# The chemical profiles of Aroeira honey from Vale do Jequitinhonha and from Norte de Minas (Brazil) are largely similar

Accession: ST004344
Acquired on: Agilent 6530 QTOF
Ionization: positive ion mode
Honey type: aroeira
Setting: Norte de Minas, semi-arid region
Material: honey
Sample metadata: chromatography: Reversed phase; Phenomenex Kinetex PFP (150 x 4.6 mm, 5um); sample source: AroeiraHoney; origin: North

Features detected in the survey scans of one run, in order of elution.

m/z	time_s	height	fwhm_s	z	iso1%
412.141	467	4.5e3	3	1	26
324.145	467	2.1e3	6	-	-
336.108	467	2.0e3	5	-	-
147.046	467	1.2e3	6	-	-
219.066	468	5.5e3	4	1	17
306.135	468	4.7e3	4	1	22
146.062	468	1.7e3	5	-	-
262.136	468	2.3e3	12	-	-
127.074	468	1.2e3	14	-	-
367.149	469	3.6e3	5	-	-
247.109	469	2.8e3	4	-	-
188.109	469	1.5e3	3	-	-
234.114	469	1.4e3	4	-	-
403.155	469	1.5e3	6	-	-
270.122	469	1.3e3	4	-	-
125.023	469	1.2e3	16	-	-
298.068	470	1.9e3	3	-	-
208.097	470	1.9e3	8	-	-
244.942	470	1.8e3	69	-	-
430.153	470	1.7e3	8	-	-
403.149	470	1.4e3	7	-	-
227.126	470	4.6e3	4	-	-
287.116	470	1.2e3	6	-	-
196.097	471	3.6e3	6	-	-
475.173	471	3.0e3	6	-	-
286.116	471	2.7e3	3	-	-
257.092	471	1.5e3	4	-	-
351.080	471	1.3e3	17	-	-
121.029	471	4.0e3	8	-	-
121.065	471	3.9e3	5	-	-
275.054	471	3.7e3	4	-	-
189.056	471	3.2e3	4	-	-
303.168	471	1.6e3	5	-	-
311.073	472	2.6e3	4	-	-
130.066	472	1.5e3	11	-	-
433.168	472	1.4e3	24	-	-
314.161	472	1.2e3	5	-	-
380.168	472	1.2e3	3	-	-
339.110	472	1.2e3	3	-	-
360.109	472	2.4e3	8	1	35
